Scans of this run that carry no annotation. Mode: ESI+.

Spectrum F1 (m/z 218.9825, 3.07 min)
> 160.971 = 100
> 98.931 = 81
> 116.946 = 72
> 134.959 = 58
> 158.973 = 53
> 152.975 = 42
> 186.062 = 38
> 145.943 = 35
> 108.026 = 34
> 185.054 = 26
> 203.958 = 22
> 143.949 = 19
> 184.046 = 15
> 178.985 = 14
> 163.960 = 14
> 108.004 = 12
> 107.019 = 10
> 185.948 = 10
> 214.997 = 10
> 144.941 = 10
> 93.011 = 8
> 170.040 = 6
> 78.972 = 6
> 205.956 = 5
> 169.032 = 5
> 92.004 = 5
> 117.955 = 5
> 133.925 = 5
> 170.925 = 5
> 194.967 = 4
> 196.988 = 4
> 140.958 = 4
> 80.000 = 4
> 104.991 = 4
> 201.989 = 4
> 91.009 = 4

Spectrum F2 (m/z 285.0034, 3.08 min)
> 108.002 = 100
> 155.979 = 78
> 92.004 = 38
> 110.018 = 10
> 129.979 = 9
> 109.006 = 6
> 156.981 = 5
> 131.977 = 3
> 64.986 = 3
> 157.975 = 3
> 96.000 = 2
> 80.001 = 2
> 67.998 = 2
> 93.008 = 2

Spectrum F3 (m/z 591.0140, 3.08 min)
> 306.987 = 100
> 308.984 = 23
> 307.991 = 12
> 155.979 = 12
> 285.003 = 7
> 376.989 = 6
> 324.998 = 4
> 358.976 = 3
> 309.988 = 2
> 378.985 = 2
> 287.001 = 2
> 286.008 = 2

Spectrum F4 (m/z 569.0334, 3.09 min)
> 155.978 = 100
> 285.003 = 83
> 287.001 = 24
> 286.006 = 11
> 108.002 = 9
> 156.982 = 7
> 157.974 = 4
> 129.980 = 3

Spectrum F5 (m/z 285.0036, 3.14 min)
> 108.003 = 100
> 155.978 = 74
> 92.004 = 37
> 129.978 = 11
> 110.019 = 10
> 156.982 = 6
> 109.005 = 5
> 64.985 = 4
> 67.997 = 3
> 95.999 = 3
> 131.976 = 3
> 157.978 = 2
> 80.000 = 2

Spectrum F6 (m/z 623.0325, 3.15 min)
> 623.032 = 100
> 540.003 = 88
> 477.985 = 35
> 558.015 = 34
> 475.987 = 21
> 393.961 = 19
> 455.980 = 15
> 415.964 = 12
> 541.003 = 11
> 413.968 = 10
> 351.948 = 9
> 331.941 = 8
> 337.093 = 6
> 353.944 = 5
> 289.927 = 5
> 559.017 = 5
> 478.984 = 4
> 287.932 = 4
> 457.976 = 4

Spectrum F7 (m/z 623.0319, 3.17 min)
> 623.033 = 100
> 540.003 = 80
> 477.982 = 27
> 558.015 = 25
> 393.960 = 16
> 475.988 = 16
> 455.980 = 14
> 413.969 = 12
> 415.962 = 11
> 541.006 = 8
> 331.940 = 8
> 351.948 = 6
> 289.925 = 6
> 457.978 = 4
> 478.979 = 4

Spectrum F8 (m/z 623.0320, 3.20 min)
> 623.031 = 100
> 540.003 = 81
> 477.984 = 30
> 558.015 = 30
> 475.989 = 18
> 393.960 = 15
> 455.981 = 14
> 413.969 = 11
> 415.964 = 10
> 541.007 = 10
> 331.941 = 9
> 351.947 = 5
> 289.927 = 4
> 457.976 = 4
> 559.019 = 4
> 353.946 = 4

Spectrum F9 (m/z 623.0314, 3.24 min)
> 623.032 = 100
> 540.003 = 76
> 558.014 = 29
> 477.985 = 26
> 393.961 = 16
> 475.989 = 15
> 455.981 = 14
> 415.966 = 11
> 413.967 = 9
> 331.940 = 8
> 541.006 = 7
> 457.979 = 5
> 289.926 = 5
> 351.949 = 5

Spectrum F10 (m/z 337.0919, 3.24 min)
> 215.961 = 100
> 197.948 = 55
> 101.907 = 30
> 179.935 = 20
> 119.921 = 18
> 137.935 = 14
> 155.950 = 9
> 337.092 = 9
> 292.968 = 8
> 216.964 = 8
> 152.975 = 6
> 217.960 = 5
> 173.962 = 5
> 199.946 = 5
> 200.992 = 4
> 98.932 = 4
> 275.965 = 4
> 200.935 = 3
> 212.987 = 3
> 257.958 = 3
> 180.944 = 3
> 194.974 = 3
> 176.959 = 3
> 134.961 = 2
> 198.945 = 2
> 219.948 = 2
> 110.030 = 2
> 214.993 = 2
> 250.954 = 2

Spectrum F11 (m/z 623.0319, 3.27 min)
> 623.031 = 100
> 540.002 = 77
> 477.985 = 31
> 558.013 = 27
> 475.988 = 18
> 393.961 = 17
> 455.981 = 13
> 415.965 = 12
> 331.939 = 11
> 413.969 = 10
> 541.006 = 10
> 351.948 = 6
> 457.978 = 5
> 289.925 = 5
> 291.923 = 4
> 559.016 = 4

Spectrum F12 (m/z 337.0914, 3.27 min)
> 215.960 = 100
> 197.948 = 53
> 101.906 = 29
> 179.934 = 17
> 137.935 = 16
> 155.949 = 15
> 119.920 = 11
> 292.969 = 8
> 337.089 = 8
> 216.962 = 6
> 257.958 = 6
> 217.960 = 6
> 98.930 = 5
> 182.923 = 4
> 181.930 = 4
> 200.939 = 3
> 116.945 = 3
> 196.971 = 3
> 194.974 = 3
> 233.047 = 3
> 198.957 = 3
> 275.966 = 3
> 219.951 = 3
> 152.973 = 2
> 134.962 = 2
> 274.959 = 2
> 214.985 = 2
> 212.988 = 2
> 200.994 = 2
> 217.054 = 2

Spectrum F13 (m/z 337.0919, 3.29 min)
> 215.960 = 100
> 197.948 = 52
> 101.907 = 32
> 119.921 = 20
> 179.934 = 18
> 155.949 = 15
> 337.091 = 8
> 137.934 = 8
> 292.967 = 5
> 116.946 = 5
> 200.933 = 4
> 217.960 = 4
> 198.950 = 4
> 212.985 = 3
> 216.966 = 3
> 194.972 = 3
> 274.953 = 3
> 98.931 = 3
> 252.947 = 3
> 182.923 = 2
> 173.965 = 2
> 199.946 = 2

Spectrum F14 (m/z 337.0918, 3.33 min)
> 215.960 = 100
> 197.947 = 56
> 101.907 = 23
> 137.935 = 13
> 179.936 = 13
> 155.948 = 11
> 119.921 = 9
> 217.956 = 6
> 337.093 = 6
> 292.970 = 6
> 194.973 = 5
> 200.938 = 4
> 199.945 = 4
> 216.963 = 4
> 198.952 = 4
> 98.933 = 4
> 152.975 = 3
> 212.986 = 3
> 196.968 = 3
> 134.960 = 2
> 257.960 = 2
> 116.945 = 2
> 173.963 = 2
> 105.900 = 2
> 176.958 = 2

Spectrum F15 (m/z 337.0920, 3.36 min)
> 215.960 = 100
> 197.947 = 53
> 101.907 = 26
> 119.921 = 18
> 137.935 = 17
> 179.935 = 15
> 337.091 = 10
> 292.971 = 9
> 155.948 = 9
> 217.959 = 6
> 116.946 = 6
> 274.956 = 4
> 200.938 = 4
> 199.946 = 4
> 257.958 = 4
> 216.966 = 4
> 134.960 = 3
> 98.931 = 3
> 152.967 = 2
> 182.924 = 2
> 275.970 = 2
> 194.974 = 2
> 200.990 = 2
> 181.933 = 2

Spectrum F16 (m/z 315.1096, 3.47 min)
> 149.026 = 100
> 194.973 = 49
> 104.991 = 38
> 212.986 = 37
> 98.931 = 34
> 156.044 = 33
> 116.945 = 21
> 176.960 = 19
> 152.974 = 18
> 157.974 = 16
> 134.960 = 16
> 158.049 = 8
> 150.029 = 7
> 197.946 = 7
> 245.083 = 6
> 313.072 = 6
> 226.945 = 6
> 214.996 = 6
> 108.002 = 5
> 157.042 = 5
> 215.963 = 5
> 92.005 = 5
> 195.976 = 4
> 119.921 = 4
> 178.990 = 4
> 219.995 = 4
> 155.032 = 4
> 204.017 = 4
> 100.961 = 3
> 202.943 = 3
> 184.927 = 3
> 166.953 = 3
> 101.907 = 3
> 230.057 = 3
> 172.019 = 2
> 196.985 = 2

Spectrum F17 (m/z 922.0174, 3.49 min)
> 922.016 = 100
> 311.065 = 19
> 333.050 = 12
> 385.041 = 6
> 312.071 = 4
> 355.034 = 4
> 682.085 = 2
> 334.050 = 2
> 659.099 = 2
> 790.019 = 2
> 337.088 = 2
> 156.045 = 2

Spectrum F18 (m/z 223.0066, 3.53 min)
> 160.970 = 100
> 145.943 = 27
> 178.983 = 12
> 142.956 = 9
> 220.983 = 9
> 162.966 = 9
> 205.955 = 8
> 200.989 = 7
> 101.905 = 7
> 156.995 = 6
> 170.022 = 6
> 108.001 = 6
> 180.999 = 5
> 179.031 = 4
> 217.049 = 4
> 155.945 = 3
> 140.980 = 3
> 163.955 = 3
> 104.991 = 3
> 182.924 = 3
> 212.008 = 3

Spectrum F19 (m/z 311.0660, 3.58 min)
> 156.044 = 100
> 108.003 = 47
> 155.979 = 40
> 154.028 = 15
> 311.065 = 14
> 245.082 = 12
> 92.004 = 12
> 155.035 = 9
> 173.028 = 9
> 157.047 = 8
> 217.999 = 7
> 188.937 = 5
> 157.016 = 4
> 230.058 = 4
> 141.018 = 4
> 110.019 = 4
> 127.013 = 4
> 156.980 = 3
> 190.936 = 2
> 126.027 = 2
> 170.926 = 2
> 152.911 = 2

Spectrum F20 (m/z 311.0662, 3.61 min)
> 156.044 = 100
> 108.003 = 37
> 155.978 = 30
> 188.938 = 23
> 311.065 = 16
> 170.925 = 13
> 190.935 = 12
> 154.028 = 10
> 173.029 = 10
> 152.911 = 8
> 92.004 = 8
> 245.083 = 8
> 155.036 = 7
> 157.047 = 7
> 172.923 = 6
> 154.908 = 5
> 141.018 = 5
> 217.998 = 5
> 206.952 = 4
> 127.011 = 4
> 156.984 = 4
> 98.932 = 4
> 116.948 = 4
> 238.066 = 4
> 149.027 = 3
> 157.016 = 3
> 154.952 = 3
> 208.950 = 3
> 230.061 = 3
> 76.878 = 3
> 104.991 = 3
> 212.985 = 2
> 110.024 = 2
> 134.960 = 2
> 109.005 = 2
> 93.009 = 2

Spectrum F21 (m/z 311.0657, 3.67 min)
> 188.938 = 100
> 156.045 = 90
> 170.924 = 76
> 190.935 = 53
> 152.911 = 45
> 108.003 = 35
> 172.922 = 31
> 311.067 = 25
> 155.980 = 24
> 206.950 = 23
> 149.025 = 19
> 74.883 = 16
> 238.064 = 16
> 154.909 = 16
> 136.936 = 12
> 194.973 = 12
> 282.058 = 12
> 104.990 = 11
> 172.966 = 11
> 245.084 = 10
> 76.879 = 10
> 218.001 = 10
> 134.959 = 10
> 105.028 = 10
> 208.947 = 9
> 157.016 = 9
> 155.033 = 9
> 230.935 = 9
> 116.946 = 9
> 92.004 = 8
> 141.017 = 8
> 248.948 = 8
> 157.046 = 8
> 154.029 = 8
> 210.032 = 8
> 212.985 = 8

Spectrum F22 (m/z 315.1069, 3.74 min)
> 149.025 = 100
> 194.972 = 62
> 212.985 = 38
> 98.932 = 35
> 104.992 = 33
> 116.947 = 25
> 134.960 = 23
> 152.973 = 20
> 176.959 = 18
> 150.029 = 12
> 214.997 = 6
> 195.973 = 6
> 178.992 = 5
> 197.948 = 5
> 129.066 = 5
> 213.983 = 4
> 292.971 = 4
> 215.960 = 4
> 137.933 = 4
> 155.946 = 3
> 247.071 = 3
> 101.905 = 3
> 172.926 = 3

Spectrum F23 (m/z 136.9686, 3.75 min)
> 94.965 = 100
> 103.971 = 76
> 63.944 = 15
> 95.954 = 12
> 86.949 = 9
> 85.959 = 7
> 124.974 = 7
> 117.961 = 6
> 109.945 = 5

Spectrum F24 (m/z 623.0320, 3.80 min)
> 623.032 = 100
> 540.003 = 79
> 477.984 = 31
> 558.015 = 25
> 475.986 = 17
> 393.960 = 15
> 455.980 = 14
> 541.004 = 11
> 413.969 = 10
> 415.964 = 10
> 457.975 = 6
> 331.939 = 6
> 351.950 = 5
> 353.943 = 5
> 289.928 = 5
> 559.020 = 4

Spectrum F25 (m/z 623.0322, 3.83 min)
> 623.032 = 100
> 540.003 = 77
> 477.985 = 28
> 558.015 = 27
> 393.962 = 18
> 475.988 = 16
> 455.980 = 12
> 413.968 = 8
> 415.964 = 8
> 331.941 = 8
> 541.007 = 8
> 289.926 = 4
> 457.974 = 4
> 351.948 = 4
> 395.957 = 4
> 478.979 = 4

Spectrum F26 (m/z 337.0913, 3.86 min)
> 215.961 = 100
> 197.948 = 61
> 101.906 = 24
> 179.934 = 15
> 337.092 = 13
> 137.934 = 13
> 292.969 = 12
> 155.949 = 10
> 119.922 = 8
> 257.962 = 6
> 217.955 = 5
> 98.931 = 5
> 275.970 = 4
> 200.935 = 4
> 116.945 = 4
> 216.963 = 4
> 134.960 = 4
> 164.909 = 3
> 152.975 = 3
> 198.955 = 3
> 181.934 = 3
> 182.922 = 3
> 215.038 = 3
> 199.943 = 3
> 219.951 = 3
> 201.941 = 2
> 181.014 = 2
> 274.955 = 2

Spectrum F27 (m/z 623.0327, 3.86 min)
> 623.032 = 100
> 540.003 = 81
> 477.983 = 31
> 558.015 = 31
> 475.988 = 17
> 393.960 = 16
> 455.981 = 14
> 413.968 = 10
> 415.964 = 10
> 541.003 = 10
> 331.942 = 8
> 351.948 = 6
> 457.977 = 6
> 289.927 = 4
> 353.942 = 4
> 559.017 = 4

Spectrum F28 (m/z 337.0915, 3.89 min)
> 215.960 = 100
> 197.947 = 58
> 101.906 = 25
> 155.950 = 17
> 119.922 = 17
> 179.936 = 16
> 337.090 = 12
> 137.935 = 11
> 292.969 = 9
> 134.960 = 8
> 98.931 = 7
> 162.998 = 5
> 198.953 = 4
> 200.936 = 4
> 194.975 = 4
> 217.960 = 4
> 257.958 = 3
> 173.963 = 3
> 233.975 = 3
> 275.970 = 3
> 182.926 = 3
> 274.956 = 3
> 212.988 = 3
> 199.945 = 3
> 215.037 = 2
> 214.996 = 2
> 216.966 = 2
> 152.972 = 2
> 100.961 = 2
> 116.946 = 2
> 256.947 = 2
> 293.976 = 2

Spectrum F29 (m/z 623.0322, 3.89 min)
> 623.033 = 100
> 540.002 = 77
> 558.015 = 32
> 477.985 = 27
> 475.988 = 17
> 393.960 = 14
> 455.980 = 14
> 415.964 = 10
> 413.966 = 9
> 331.939 = 8
> 541.007 = 8
> 289.926 = 5
> 353.945 = 5
> 457.977 = 5
> 351.949 = 4
> 559.014 = 4

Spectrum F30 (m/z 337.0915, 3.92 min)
> 215.960 = 100
> 197.948 = 50
> 101.906 = 21
> 119.921 = 16
> 179.934 = 15
> 155.950 = 12
> 337.092 = 12
> 292.967 = 11
> 137.935 = 11
> 116.945 = 6
> 275.969 = 5
> 217.957 = 4
> 194.975 = 4
> 198.955 = 4
> 98.930 = 3
> 134.960 = 3
> 257.956 = 3
> 201.945 = 3
> 252.951 = 3
> 216.963 = 2
> 219.956 = 2
> 173.968 = 2
> 196.971 = 2
> 152.974 = 2
> 199.945 = 2
> 110.027 = 2
> 176.962 = 2
> 84.034 = 2
> 214.996 = 2
> 268.090 = 2

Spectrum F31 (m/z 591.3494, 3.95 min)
> 278.173 = 100
> 279.176 = 21
> 233.110 = 14
> 234.114 = 3
> 280.179 = 2

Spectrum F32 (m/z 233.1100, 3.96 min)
> 218.084 = 100
> 191.058 = 83
> 203.060 = 75
> 204.068 = 66
> 205.075 = 59
> 91.009 = 54
> 233.110 = 53
> 117.030 = 36
> 105.027 = 35
> 178.048 = 31
> 217.079 = 31
> 219.088 = 24
> 155.052 = 23
> 192.063 = 20
> 190.049 = 19
> 115.014 = 19
> 129.032 = 14
> 189.040 = 12
> 216.067 = 12
> 202.051 = 12
> 215.059 = 11
> 179.055 = 11
> 103.012 = 8
> 141.033 = 8
> 148.940 = 8
> 206.079 = 7
> 153.035 = 7
> 98.933 = 7
> 150.933 = 7
> 188.938 = 6
> 132.921 = 6
> 166.951 = 6
> 116.947 = 6
> 165.038 = 5
> 155.028 = 5
> 130.036 = 5

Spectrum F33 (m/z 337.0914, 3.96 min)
> 215.961 = 100
> 197.948 = 60
> 179.936 = 22
> 101.906 = 16
> 292.968 = 15
> 119.921 = 14
> 137.934 = 13
> 337.094 = 10
> 278.175 = 9
> 217.960 = 8
> 155.948 = 7
> 116.946 = 7
> 233.107 = 6
> 275.970 = 5
> 117.030 = 4
> 191.058 = 4
> 219.029 = 4
> 235.066 = 3
> 198.951 = 3
> 91.010 = 3
> 196.966 = 3
> 182.921 = 3
> 200.940 = 3
> 212.990 = 2
> 231.091 = 2
> 277.121 = 2
> 134.940 = 2
> 134.959 = 2
> 216.965 = 2
> 93.035 = 2
> 173.960 = 2

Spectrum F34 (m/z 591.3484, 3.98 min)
> 278.172 = 100
> 279.176 = 22
> 233.110 = 14
> 234.113 = 3

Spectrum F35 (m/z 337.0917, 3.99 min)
> 215.961 = 100
> 197.948 = 52
> 179.935 = 29
> 292.969 = 22
> 101.907 = 21
> 155.947 = 17
> 119.920 = 17
> 137.936 = 13
> 337.092 = 10
> 278.173 = 10
> 275.976 = 7
> 182.920 = 7
> 217.958 = 7
> 216.965 = 7
> 98.931 = 6
> 252.953 = 5
> 233.109 = 5
> 279.179 = 5
> 250.954 = 5
> 200.937 = 4
> 274.956 = 4
> 117.029 = 4
> 196.970 = 4
> 233.974 = 3
> 104.953 = 3
> 134.958 = 3
> 335.174 = 3
> 199.946 = 3
> 233.039 = 3
> 294.938 = 3
> 116.947 = 3
> 257.960 = 2
> 256.948 = 2
> 195.004 = 2
> 104.990 = 2
> 155.052 = 2

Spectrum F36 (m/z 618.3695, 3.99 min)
> 278.172 = 100
> 540.002 = 55
> 558.012 = 23
> 477.983 = 22
> 279.175 = 20
> 475.985 = 12
> 393.961 = 11
> 233.110 = 10
> 455.983 = 10
> 415.964 = 7
> 413.967 = 6
> 331.939 = 5
> 351.947 = 4
> 289.925 = 3
> 287.931 = 3
> 291.918 = 3
> 457.976 = 3
> 541.006 = 3
> 353.945 = 3
> 280.179 = 3
> 290.909 = 3
> 373.955 = 2
> 329.945 = 2

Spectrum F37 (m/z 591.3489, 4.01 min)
> 278.172 = 100
> 279.176 = 21
> 233.111 = 14
> 234.113 = 3
> 105.027 = 2

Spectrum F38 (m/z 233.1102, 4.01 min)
> 218.085 = 100
> 203.060 = 90
> 205.074 = 79
> 191.058 = 76
> 204.066 = 66
> 233.111 = 64
> 217.076 = 48
> 91.008 = 44
> 178.049 = 40
> 105.028 = 38
> 155.052 = 30
> 202.052 = 29
> 117.030 = 26
> 192.065 = 26
> 129.032 = 21
> 115.015 = 18
> 141.034 = 16
> 190.051 = 15
> 148.939 = 13
> 216.067 = 12
> 165.040 = 12
> 219.089 = 12
> 189.041 = 11
> 193.073 = 10
> 153.034 = 10
> 116.945 = 9
> 179.058 = 8
> 118.033 = 8
> 196.985 = 7
> 152.027 = 6
> 190.933 = 6
> 206.075 = 6
> 134.960 = 6
> 192.936 = 6
> 98.931 = 6
> 231.093 = 6

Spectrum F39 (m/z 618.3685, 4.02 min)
> 278.172 = 100
> 540.002 = 73
> 477.985 = 26
> 558.013 = 24
> 475.988 = 19
> 279.175 = 19
> 393.959 = 12
> 455.980 = 11
> 233.109 = 10
> 415.961 = 10
> 413.969 = 8
> 351.945 = 5
> 331.941 = 5
> 457.982 = 5
> 353.943 = 4
> 289.924 = 4
> 234.113 = 3
> 541.010 = 3
> 287.931 = 3
> 329.950 = 3
> 125.954 = 3
> 291.922 = 3
> 395.957 = 3
> 333.935 = 3
> 280.178 = 2
> 354.933 = 2
> 349.952 = 2
> 373.949 = 2
> 411.974 = 2

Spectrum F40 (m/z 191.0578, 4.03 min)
> 191.057 = 100
> 189.042 = 58
> 165.039 = 23
> 150.935 = 12
> 178.052 = 8
> 115.012 = 7
> 91.007 = 6
> 108.915 = 6
> 72.889 = 5

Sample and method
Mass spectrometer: impact HD
Run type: pooled QC
Study: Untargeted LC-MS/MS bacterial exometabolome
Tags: Natural products
